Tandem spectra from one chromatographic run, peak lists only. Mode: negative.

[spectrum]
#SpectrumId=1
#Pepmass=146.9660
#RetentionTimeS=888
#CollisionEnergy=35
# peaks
56.9429 8.2
57.0342 1.9
58.9586 20.1
59.0134 2.2
61.9880 100.0
82.0838 1.1
90.9711 1.3
100.9329 1.3
102.9484 12.9
118.9661 2.6
130.9397 1.6

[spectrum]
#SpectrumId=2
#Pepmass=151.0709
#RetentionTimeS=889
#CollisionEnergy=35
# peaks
51.8948 2.1
54.0037 2.2
82.0295 2.1
86.0509 30.3
88.0666 100.0
88.9876 2.6
106.0771 86.2
107.0503 2.7
109.0403 3.1
123.0445 2.1
151.0703 31.7

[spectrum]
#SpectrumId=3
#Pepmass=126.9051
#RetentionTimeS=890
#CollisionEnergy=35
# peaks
52.8937 4.1
59.0577 4.0
61.9624 4.2
83.0499 5.7
114.1506 4.3
126.9045 100.0

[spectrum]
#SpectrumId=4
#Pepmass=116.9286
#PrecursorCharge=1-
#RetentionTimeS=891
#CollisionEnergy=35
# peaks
59.0134 3.5
73.0291 20.2
98.0243 1.0
99.0084 1.3
99.9253 100.0
116.9280 90.4

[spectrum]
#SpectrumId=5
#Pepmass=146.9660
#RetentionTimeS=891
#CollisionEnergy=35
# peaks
56.9429 6.9
57.0340 1.2
58.9586 21.0
59.0135 3.8
60.0164 1.4
61.9880 100.0
84.9487 1.2
85.0291 1.4
88.0429 1.2
89.0241 1.5
90.9712 2.3
100.9330 1.7
102.9484 14.9
118.9660 2.9
124.1298 1.3

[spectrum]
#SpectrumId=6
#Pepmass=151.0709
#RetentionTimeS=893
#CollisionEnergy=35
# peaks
72.9029 2.5
76.9221 2.3
86.0510 39.6
88.0666 100.0
91.9715 2.4
100.9540 2.3
106.0771 95.8
151.0702 37.4

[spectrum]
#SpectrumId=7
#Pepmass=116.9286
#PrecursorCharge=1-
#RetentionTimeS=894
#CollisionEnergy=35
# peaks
59.0134 3.3
73.0291 19.9
99.0083 1.9
99.9253 100.0
116.9280 84.6

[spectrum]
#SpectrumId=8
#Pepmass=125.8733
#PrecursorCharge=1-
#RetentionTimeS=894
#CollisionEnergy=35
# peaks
55.0735 47.8
125.8732 100.0

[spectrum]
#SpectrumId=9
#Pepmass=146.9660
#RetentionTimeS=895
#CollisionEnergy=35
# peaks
50.7150 100.0
53.8180 50.3
57.7795 54.5
78.7816 48.5
79.1326 51.1
79.8866 46.6
97.4181 45.2
103.1650 49.7
106.1743 52.7
110.1530 51.2
121.3311 48.2
125.5397 46.7
144.0795 57.9

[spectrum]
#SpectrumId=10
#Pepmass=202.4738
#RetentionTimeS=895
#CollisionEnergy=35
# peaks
59.9122 77.0
68.0348 84.8
79.8729 83.9
100.8785 83.4
154.1373 100.0

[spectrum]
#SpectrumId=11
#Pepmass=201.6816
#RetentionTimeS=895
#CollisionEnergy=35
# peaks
52.7756 58.6
57.3320 41.9
63.7251 37.5
70.4714 40.4
71.6402 38.7
75.8664 36.1
77.9565 43.7
96.0292 35.6
96.1867 39.7
130.7941 41.7
178.2937 100.0

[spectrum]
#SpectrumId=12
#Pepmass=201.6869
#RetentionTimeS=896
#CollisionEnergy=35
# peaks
53.0111 89.6
65.9805 89.8
81.0626 80.4
145.1442 100.0

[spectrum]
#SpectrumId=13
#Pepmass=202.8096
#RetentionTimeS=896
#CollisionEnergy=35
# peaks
56.9999 100.0
59.9346 81.7
60.9299 90.9
85.0028 80.1
103.9952 88.7

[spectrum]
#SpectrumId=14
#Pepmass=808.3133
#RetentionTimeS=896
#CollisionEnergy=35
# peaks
99.8989 63.9
103.1308 56.3
117.9868 63.1
162.0151 93.4
169.9877 67.4
171.9155 70.6
245.9012 83.0
270.2159 88.4
304.6728 79.0
330.9433 85.4
422.0314 94.8
516.2610 100.0
625.2929 93.3

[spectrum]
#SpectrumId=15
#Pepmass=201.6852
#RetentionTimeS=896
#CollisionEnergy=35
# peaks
60.4286 22.9
68.5998 27.5
88.0096 24.9
91.5217 25.6
103.5259 24.2
112.9080 23.0
113.3790 24.5
121.3002 25.5
131.4074 24.0
138.1727 26.8
167.2936 26.6
178.2914 100.0

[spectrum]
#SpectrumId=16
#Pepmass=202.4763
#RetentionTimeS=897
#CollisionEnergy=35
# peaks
56.3329 20.8
57.7305 22.9
73.0700 28.8
73.7378 24.6
79.2424 26.6
87.7938 25.5
103.2022 23.8
104.8214 24.1
134.0277 23.4
149.5948 28.0
149.6104 36.4
149.6162 53.8
149.6215 59.4
149.6275 100.0
149.6330 59.8
149.6387 51.5
149.6445 60.4
178.2904 40.6

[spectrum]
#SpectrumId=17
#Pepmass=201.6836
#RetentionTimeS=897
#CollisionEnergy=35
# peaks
53.7890 37.5
59.4968 37.8
59.7904 33.3
67.8670 36.3
71.2747 38.3
72.0456 44.8
77.7452 35.9
121.4997 37.4
122.6978 36.7
130.7019 36.3
150.3530 39.6
178.2959 100.0

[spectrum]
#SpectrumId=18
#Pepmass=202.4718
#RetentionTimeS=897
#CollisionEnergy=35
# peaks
54.6368 21.2
88.0208 18.4
104.3839 16.0
149.5946 18.4
149.6073 36.0
149.6134 41.6
149.6199 58.7
149.6268 100.0
149.6337 53.5
149.6402 45.4
149.6465 32.3
149.6650 22.8
151.4438 16.5
162.3249 18.5
163.0358 17.5
178.2930 60.2
183.6921 19.2
192.1354 20.5

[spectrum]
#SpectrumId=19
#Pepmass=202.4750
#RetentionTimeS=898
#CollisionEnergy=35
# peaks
54.2394 24.4
64.8439 29.4
78.6894 28.2
85.9552 31.7
93.2282 24.9
134.5723 27.6
166.5764 27.1
176.3844 29.1
178.2939 100.0
190.5269 30.4

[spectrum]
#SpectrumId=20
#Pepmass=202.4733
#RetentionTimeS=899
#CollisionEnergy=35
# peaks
56.8227 33.9
68.3157 34.5
70.2984 34.3
82.5685 31.4
85.5843 31.2
88.7570 30.4
103.3540 37.5
178.2897 100.0
196.3301 34.9

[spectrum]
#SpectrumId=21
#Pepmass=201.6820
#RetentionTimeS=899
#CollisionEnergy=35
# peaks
52.4468 22.1
52.9691 23.0
53.3190 18.7
63.5491 21.4
99.7054 19.4
112.0544 19.5
126.8929 18.1
129.5479 18.3
130.5488 23.3
131.1853 21.8
145.4465 21.0
149.6062 40.1
149.6125 46.7
149.6190 57.3
149.6257 100.0
149.6328 73.2
149.6394 58.3
149.6457 42.6
178.2941 36.7

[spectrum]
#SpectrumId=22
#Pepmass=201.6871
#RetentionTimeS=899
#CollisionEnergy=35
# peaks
58.6641 27.4
62.2423 28.5
67.5789 28.1
68.9923 29.7
70.7568 27.0
76.4547 29.0
88.7590 26.4
108.9082 25.9
125.7772 26.6
178.2862 32.0
178.2944 100.0
189.1784 32.6

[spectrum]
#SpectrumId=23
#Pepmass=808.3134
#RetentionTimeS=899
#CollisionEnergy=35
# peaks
95.8822 48.7
102.8608 46.9
104.0829 41.6
112.0117 50.4
120.8926 49.7
124.0882 61.0
127.8476 57.3
142.1064 63.5
157.9709 63.5
193.9644 74.2
357.7184 100.0
366.8746 76.5
375.7424 82.6
389.2595 84.1
510.7384 90.8

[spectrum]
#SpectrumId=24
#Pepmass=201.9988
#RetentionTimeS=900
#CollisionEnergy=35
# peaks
86.9321 97.6
92.8808 100.0
96.1040 98.0
184.2285 96.4

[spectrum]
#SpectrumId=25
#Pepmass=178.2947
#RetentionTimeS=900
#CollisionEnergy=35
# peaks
50.7158 29.5
55.6925 29.2
66.9457 24.7
72.8643 28.6
89.6500 29.7
118.8433 26.6
121.4267 29.2
127.3939 28.4
130.3702 28.1
149.6122 38.4
149.6176 69.7
149.6231 79.2
149.6291 100.0
149.6347 58.2
149.6402 68.0
149.6458 43.8
152.7785 29.3
178.2946 50.4

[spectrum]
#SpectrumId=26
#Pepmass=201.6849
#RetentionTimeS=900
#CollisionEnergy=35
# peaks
57.0950 28.2
57.1951 24.1
61.6124 30.4
63.8272 24.9
76.2616 32.1
76.5917 31.6
90.6845 26.0
94.0552 24.6
104.7162 24.6
110.0204 27.2
116.2906 28.9
126.2760 26.8
134.1629 27.7
178.2914 100.0

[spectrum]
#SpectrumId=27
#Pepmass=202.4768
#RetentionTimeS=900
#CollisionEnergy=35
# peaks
70.9624 32.6
82.8594 35.5
107.0025 21.8
109.7484 26.1
112.4601 31.3
119.2561 26.8
121.4925 28.4
129.4341 25.3
178.2920 100.0

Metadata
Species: Homo sapiens
Mass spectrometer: Thermo Orbitrap Fusion Lumos Tribrid
Clinical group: leukemia
Method: reversed-phase negative mode
Material: pre-infusion CD19 CAR-T cells
Run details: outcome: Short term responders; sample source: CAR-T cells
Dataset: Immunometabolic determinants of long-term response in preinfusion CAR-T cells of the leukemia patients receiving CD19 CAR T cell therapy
